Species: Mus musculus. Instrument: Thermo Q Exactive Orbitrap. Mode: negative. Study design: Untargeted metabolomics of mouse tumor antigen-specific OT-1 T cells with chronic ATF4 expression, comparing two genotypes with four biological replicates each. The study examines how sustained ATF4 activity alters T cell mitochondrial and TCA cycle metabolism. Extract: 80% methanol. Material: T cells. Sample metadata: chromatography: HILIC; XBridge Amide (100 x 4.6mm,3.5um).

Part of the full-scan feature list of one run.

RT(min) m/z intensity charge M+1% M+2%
1.56 88.0407 8.2e5 - - -
1.59 69.0094 5.2e5 - - -
1.59 92.0116 5.1e5 - - -
1.61 89.0246 5.2e7 1 0 -
1.61 124.0404 7.8e5 1 6 7
1.64 130.0873 6.5e7 1 6 -
1.64 116.0717 2.1e7 1 5 -
1.64 119.0349 7.3e6 - - -
1.64 164.0717 6.4e6 1 9 -
1.64 111.0200 1.7e6 - - -
1.64 87.0090 1.1e6 - - -
1.64 114.0560 8.3e5 1 6 7
1.64 134.0472 7.9e5 1 6 -
1.64 125.0357 7.2e5 1 7 -
1.64 144.0454 6.3e5 - - -
1.64 92.0346 5.7e5 - - -
1.64 136.0403 4.6e5 1 9 -
1.67 85.0047 9.7e5 - - -
1.67 74.0248 8.8e5 - - -
1.67 312.8227 6.1e5 - - -
1.67 130.0913 5.0e5 - - -
1.79 74.0248 8.9e5 - - -
1.81 141.0169 3.7e6 - - -
1.81 156.0666 7.2e5 1 7 -
1.84 103.0148 3.4e6 1 2 -
1.90 85.0047 2.3e6 - - -
1.90 61.0179 8.2e5 - - -
1.93 74.0248 7.8e5 - - -
1.99 88.0406 1.1e6 - - -
2.01 85.0047 2.3e6 1 2 -
2.07 61.0179 8.2e5 - - -
2.10 89.0246 3.1e7 - - -
2.27 74.0248 8.7e5 - - -
2.50 141.0169 3.8e6 - - -
2.56 88.0406 1.0e6 - - -
2.56 75.0089 1.0e6 - - -
2.58 433.1408 1.0e6 1 26 -
2.67 473.2826 5.4e6 1 29 5
2.73 85.0047 2.0e6 - - -
2.73 88.0406 9.8e5 1 10 -
2.76 265.1477 8.9e5 1 14 -
2.76 339.2001 7.6e5 1 17 -
2.76 333.1531 4.6e5 1 25 -
2.78 325.1844 1.8e6 1 18 4
2.81 311.1686 3.2e6 1 17 4
2.81 249.1495 2.2e6 1 13 -
2.81 281.0594 9.5e5 2 31 -
2.84 297.1530 1.5e6 1 15 4
2.90 250.1448 1.2e6 1 13 -
2.93 89.0247 2.7e7 - - -
2.93 695.3159 3.0e6 1 40 9
2.93 183.0047 9.6e5 - - -
2.98 88.0406 9.4e5 1 11 -
2.98 165.0409 5.0e5 - - -
3.01 116.0717 1.3e7 - - -
3.01 388.1557 2.9e6 1 24 -
3.01 508.2814 7.8e5 1 28 -
3.04 390.2402 1.0e6 1 22 -
3.04 233.1547 7.3e5 - - -
3.04 325.3113 5.8e5 1 21 -
3.04 339.3271 5.1e5 1 21 -
3.04 320.1617 4.6e5 - - -
3.06 311.2956 5.2e5 1 25 -
3.06 421.2451 4.9e5 1 30 -
3.06 297.2800 4.9e5 1 26 -
3.06 434.2351 4.8e5 - - -
3.09 434.2664 6.7e7 1 25 3
3.09 283.2643 2.7e7 1 19 2
3.09 374.2452 1.8e7 1 22 3
3.09 417.2511 2.7e6 1 23 -
3.09 410.2219 2.4e6 1 23 31
3.09 211.1340 2.0e6 1 13 -
3.09 809.5232 1.7e6 1 49 -
3.09 420.2506 1.4e6 - - -
3.09 658.5188 1.1e6 1 43 -
3.09 464.2765 8.7e5 1 34 -
3.09 343.2856 8.0e5 - - -
3.09 344.2445 5.6e5 - - -
3.09 785.4789 4.6e5 1 52 33
3.12 281.2486 3.7e6 1 19 -
3.12 232.0438 2.4e6 1 11 -
3.12 269.2485 1.9e6 1 15 -
3.12 239.1289 1.8e6 1 13 -
3.12 747.5214 8.5e5 1 52 14
3.12 239.0597 5.8e5 - - -
3.12 316.2131 4.8e5 - - -
3.15 255.2329 6.8e7 1 17 1
3.15 253.2174 5.4e6 1 16 10
3.15 315.2543 2.1e6 1 21 -
3.15 630.4878 2.1e6 1 41 -
3.15 511.4732 1.0e6 - - -
3.15 195.0775 8.7e5 - - -
3.15 333.2073 5.7e5 1 33 -
3.15 353.2102 5.3e5 - - -
3.15 298.2389 5.0e5 - - -
3.15 281.1508 4.7e5 - - -
3.17 112.9856 1.5e7 1 2 -
3.17 241.2173 8.1e6 1 14 -
3.17 473.2182 3.2e6 1 29 -
3.17 239.2017 1.1e6 1 14 -
3.17 641.4074 7.8e5 - - -
3.17 68.9958 6.5e5 - - -
3.17 248.9604 5.8e5 - - -
3.17 226.9785 4.7e5 - - -
3.20 445.1870 1.7e7 1 27 4
3.20 227.2017 1.5e7 1 14 -
3.20 119.0350 7.0e6 - - -
3.20 60.0170 2.6e6 - - -
3.20 428.1718 1.3e6 1 19 -
3.20 421.1426 1.1e6 - - -
3.20 346.1776 7.9e5 - - -
3.20 488.2377 7.2e5 1 23 -
3.20 116.9071 6.5e5 - - -
3.20 421.1558 6.2e5 - - -
3.20 160.8969 6.1e5 - - -
3.20 287.2228 5.7e5 - - -
3.20 162.8940 5.3e5 - - -
3.20 259.1086 5.2e5 - - -
3.20 371.0599 5.0e5 - - -
3.23 297.2436 4.1e6 1 18 -
3.23 165.0558 4.0e6 1 9 -
3.23 126.9051 3.7e6 - - -
3.23 350.2087 1.8e6 - - -
3.23 225.1861 1.7e6 1 15 -
3.23 290.1874 7.9e5 - - -
3.23 281.0595 5.5e5 - - -
3.23 197.1547 4.9e5 - - -
3.26 213.1861 2.9e6 1 14 -
3.26 372.2295 8.7e5 - - -
3.26 432.2508 5.1e5 - - -
3.28 138.0197 3.6e6 1 7 -
3.28 149.0608 4.6e5 - - -
3.31 199.1704 5.1e6 1 11 -
3.31 299.2592 2.0e6 1 19 -
3.31 249.1495 5.6e5 - - -
3.34 89.0247 2.5e7 - - -
3.34 269.2121 2.6e6 1 17 -
3.34 461.1818 2.0e6 1 27 -
3.37 185.1548 1.4e6 1 12 -
3.37 318.1461 1.1e6 1 17 -
3.37 135.0451 7.7e5 1 8 -
3.37 151.0401 6.7e5 - - -
3.43 269.1393 2.6e6 1 12 -
3.43 61.0179 1.0e6 - - -
3.43 417.1558 9.5e5 1 25 -
3.45 137.0244 1.5e7 1 7 -
3.45 171.1391 4.3e6 1 8 -
3.45 231.1350 2.3e6 1 8 -
3.45 271.2277 1.8e6 1 17 -
3.45 291.1560 1.1e6 1 14 -
3.48 447.1346 1.1e7 1 19 -
3.48 293.1758 1.1e6 1 18 -
3.51 758.5847 6.5e5 1 47 16
3.51 155.1078 5.4e5 - - -
3.57 157.1234 5.7e6 1 9 -
3.57 477.1767 1.3e6 1 26 -
3.57 248.0799 8.6e5 2 31 -
3.57 219.1026 5.2e5 - - -
3.59 141.0170 3.3e6 - - -
3.62 215.1288 7.0e5 - - -
3.65 213.1496 1.0e6 1 12 -
3.68 89.0247 2.4e7 - - -
3.68 263.1288 7.1e6 1 15 -
3.68 137.0244 1.6e6 - - -
3.68 143.1078 1.5e6 1 8 -
3.71 128.0354 2.6e6 - - -
3.74 89.0247 2.2e7 - - -
3.74 116.0717 1.1e7 - - -
3.74 844.6142 9.4e5 1 49 -
3.74 816.5807 8.8e5 1 54 -
3.74 289.1212 4.8e5 - - -
3.76 253.1445 8.0e6 1 14 -
3.76 818.5961 2.7e6 1 48 12
3.76 790.5666 1.7e6 1 48 -
3.76 722.5166 7.7e5 1 42 21
3.76 209.1547 7.0e5 - - -
3.76 846.6285 5.1e5 1 46 -
3.79 163.0765 1.2e6 - - -
3.79 353.0492 9.2e5 1 16 -
3.79 126.9360 7.1e5 - - -
3.79 764.5526 7.0e5 1 47 66
3.79 128.9330 4.6e5 - - -
3.82 249.1132 3.2e7 1 16 1
3.82 129.0557 1.4e7 1 7 -
3.82 61.9882 5.3e6 - - -
3.85 357.1558 2.7e6 1 18 -
3.85 149.0608 2.0e6 - - -
3.85 205.0870 1.9e6 - - -
3.85 297.1344 1.5e6 1 16 -
3.85 285.1261 1.4e6 1 15 -
3.85 185.1184 9.4e5 1 12 -
3.85 360.1301 7.7e5 - - -
3.85 173.1183 6.2e5 1 8 -
3.85 498.2893 6.0e5 1 25 -
3.85 201.1133 4.6e5 - - -
3.87 165.0557 1.8e7 1 9 -
3.87 135.0451 1.3e7 - - -
3.87 242.1761 2.9e6 - - -
3.87 60.0171 2.2e6 - - -
3.87 171.1027 1.6e6 - - -
3.87 265.1081 9.0e5 1 16 -
3.87 187.1340 5.9e5 - - -
3.87 159.1027 5.9e5 - - -
3.87 599.3209 5.2e5 - - -
3.90 119.0350 6.7e6 - - -
3.98 77.0398 1.2e6 - - -
4.01 89.0246 3.1e7 - - -
4.01 121.0247 8.0e5 - - -
4.04 130.0873 4.6e7 - - -
4.04 116.0717 1.4e7 - - -
4.07 121.1692 9.8e5 1 8 -
4.10 145.0870 5.4e5 - - -
4.10 120.8886 5.1e5 - - -
4.15 77.0398 1.6e6 1 6 -
4.15 121.0255 9.9e5 - - -
4.15 157.0869 4.9e5 1 12 -
4.18 121.0294 1.6e8 1 8 -
4.18 131.0713 1.0e7 1 6 -
4.18 128.0353 3.7e6 - - -
4.18 141.0169 3.4e6 - - -
4.21 89.0246 3.2e7 - - -
4.21 121.0330 9.4e5 - - -
4.23 121.0340 1.1e6 - - -
4.23 145.0982 5.4e5 1 12 -
4.23 120.9930 4.6e5 1 7 -
4.26 121.0649 5.0e5 - - -
4.29 121.1701 4.6e5 - - -
4.32 129.0193 1.2e6 1 6 -
4.32 120.8889 6.2e5 - - -
4.35 141.0169 3.7e6 - - -
4.35 197.8079 6.8e5 - - -
4.35 146.9659 6.7e5 - - -
4.35 195.8108 6.1e5 - - -
4.38 89.0246 3.1e7 - - -
4.38 203.0325 7.4e5 - - -
4.43 121.1690 7.0e5 - - -
4.49 89.0246 3.0e7 - - -
4.49 121.0254 7.4e5 - - -
4.49 120.8904 6.1e5 1 8 -
4.52 60.0170 2.2e6 - - -
4.52 88.0406 1.0e6 - - -
4.55 129.0193 1.3e6 - - -
4.55 219.0063 9.5e5 1 11 8
4.58 121.0254 9.3e5 - - -
4.58 115.0037 6.8e5 1 6 -
4.58 145.0506 4.7e5 - - -
4.60 89.0246 3.0e7 - - -
4.69 129.0193 1.4e6 - - -
4.69 75.0089 8.8e5 - - -
4.83 116.0717 1.1e7 - - -
4.83 128.0353 3.0e6 - - -
4.83 61.0179 1.0e6 1 4 -
4.86 134.8946 5.6e5 - - -
4.89 88.0406 8.0e5 - - -
4.92 75.0089 8.9e5 - - -
4.94 121.0258 4.8e5 - - -
4.97 89.0246 2.4e7 - - -
5.00 88.0406 9.2e5 - - -
5.06 141.0169 3.6e6 - - -
5.11 89.0246 2.5e7 - - -
5.11 65.0144 1.4e6 - - -
5.14 87.0090 1.0e6 - - -
5.26 111.0200 1.0e6 - - -
5.28 89.0246 2.4e7 - - -
5.31 143.0713 5.1e5 1 10 -
5.43 87.0090 2.2e6 - - -
5.45 148.0438 8.7e5 - - -
5.51 89.0246 2.5e7 - - -
5.51 102.0196 9.7e5 - - -
5.57 87.0090 2.1e6 1 3 -
5.60 90.0281 7.3e5 - - -
5.77 75.0089 9.0e5 1 3 -
5.88 116.0717 1.3e7 - - -
5.88 148.0438 9.6e5 1 6 -
5.88 75.0089 9.3e5 - - -
5.88 148.0615 8.2e5 - - -
5.91 89.0246 2.8e7 - - -
5.91 74.0248 7.8e5 - - -
5.94 117.0557 2.3e6 1 3 -
6.05 90.0280 8.6e5 - - -
6.08 141.0169 7.1e6 1 4 1
6.08 119.0349 6.6e6 - - -
6.08 178.0509 6.0e5 - - -
6.11 137.0356 4.7e5 1 7 -
6.14 88.0407 1.0e6 - - -
6.14 75.0089 9.5e5 - - -
6.19 89.0246 3.0e7 1 0 -
6.22 197.8079 1.3e7 - - -
6.22 195.8110 1.0e7 - - -
6.22 199.8050 5.9e6 - - -
6.22 160.8420 2.6e6 - - -
6.22 162.8391 2.5e6 - - -
6.22 255.8220 1.5e6 - - -
6.22 257.8190 1.4e6 - - -
6.22 108.9019 1.3e6 - - -
6.22 122.0248 1.2e6 - - -
6.22 201.8020 1.1e6 - - -
6.22 61.9882 8.0e5 - - -
6.22 164.8361 6.7e5 - - -
6.22 132.9463 6.3e5 - - -
6.22 249.1131 5.6e5 1 17 -
6.36 89.0246 3.2e7 - - -
6.39 87.9729 8.3e5 - - -
6.45 129.0388 8.0e5 - - -
6.48 70.9461 2.2e6 - - -
6.48 75.0089 1.1e6 - - -
6.48 125.0011 1.0e6 - - -
6.51 89.0247 3.0e7 - - -
6.57 87.9729 1.7e6 - - -
6.59 72.9432 2.3e6 - - -
6.62 70.9461 3.3e6 - - -
6.71 125.0012 1.8e6 - - -
6.74 330.4812 4.9e5 - - -
6.82 72.9432 3.4e6 - - -
6.82 87.9729 2.5e6 - - -
6.85 195.9761 2.9e6 - - -
6.85 123.9494 6.9e5 - - -
6.85 329.4827 6.5e5 - - -
6.85 74.9403 5.9e5 - - -
6.85 328.4842 5.0e5 - - -
6.85 301.9826 4.9e5 - - -
6.85 354.9860 4.6e5 - - -
6.85 356.9830 4.6e5 - - -
6.88 70.9461 5.1e6 - - -
6.88 140.9759 3.8e6 - - -
6.88 142.9729 3.6e6 - - -
6.88 193.9791 2.3e6 - - -
6.88 89.9698 1.8e6 - - -
6.88 197.9732 1.4e6 - - -
6.88 144.9700 1.1e6 - - -
6.88 125.9465 6.9e5 - - -
6.88 248.9792 5.3e5 - - -
6.88 112.9992 5.0e5 - - -
6.88 108.9197 4.8e5 - - -
6.88 106.9227 4.6e5 - - -
6.91 164.0121 3.1e6 1 6 31
6.91 94.9905 2.9e6 1 2 40
6.94 128.0353 5.9e7 1 5 -
6.94 105.0192 6.4e5 - - -
6.96 117.0193 3.5e6 1 3 -
6.96 149.0277 1.7e6 1 6 4
6.96 115.0400 1.2e6 1 4 6
6.96 128.0381 8.6e5 - - -
7.02 116.0717 7.5e6 - - -
7.02 158.0822 3.8e6 1 8 -
7.02 142.0509 2.1e6 - - -
7.02 116.0353 1.7e6 1 4 -
7.02 102.0196 1.7e6 1 3 -
7.02 144.0666 1.5e6 1 6 -
7.02 108.9019 1.4e6 - - -
7.02 172.0979 1.1e6 1 8 -
7.02 110.8989 9.5e5 - - -
7.02 133.0505 8.2e5 - - -
7.02 88.0043 4.7e5 - - -
7.05 130.0873 2.3e7 - - -
7.05 119.0349 4.5e6 - - -
7.05 92.9280 5.1e5 - - -
7.10 89.0246 4.8e8 1 0 1
7.10 90.0278 1.9e7 1 1 -
7.10 125.0011 1.6e7 1 3 33
7.10 221.0121 7.4e5 - - -
7.10 197.8079 4.9e5 - - -
7.10 293.0332 4.9e5 - - -
7.13 179.0561 5.6e6 1 6 1
7.13 89.0216 4.2e6 - - -
7.13 89.1127 4.0e6 1 3 -
7.13 89.0222 3.5e6 - - -
7.13 88.9361 3.2e6 - - -
7.13 89.0016 2.0e6 - - -
7.13 89.0474 1.9e6 - - -
7.13 89.0284 1.4e6 - - -
7.13 162.9570 9.6e5 - - -
7.13 217.0118 7.2e5 - - -
7.13 146.9830 6.9e5 - - -
7.13 89.0190 6.4e5 - - -
7.13 201.0379 5.1e5 - - -
7.16 89.0246 4.2e8 1 0 1
7.16 187.0419 2.1e7 1 6 1
7.16 186.0455 4.9e6 1 6 27
7.16 171.0275 5.9e5 - - -
7.19 129.0557 8.8e6 1 6 1
7.19 131.0713 5.7e6 - - -
7.22 121.0295 6.0e6 1 7 -
7.22 165.0193 3.7e6 1 8 -
7.22 130.0509 2.5e6 1 3 -
7.22 141.0169 2.4e6 - - -
7.25 218.1033 3.3e6 1 8 -
7.25 134.8946 1.4e6 - - -
7.25 254.0800 1.3e6 1 11 32
7.25 96.9696 1.0e6 - - -
7.25 103.0400 6.9e5 - - -
7.25 136.8915 4.6e5 1 16 -
7.39 116.0716 9.0e6 - - -
7.39 141.0169 3.8e6 - - -
7.39 90.0279 3.2e6 - - -
7.39 117.0193 1.9e6 - - -
7.39 146.0458 7.6e5 1 5 -
7.42 130.0510 8.2e5 - - -
7.42 160.0615 6.2e5 1 7 -
7.44 89.0246 9.7e7 1 0 -
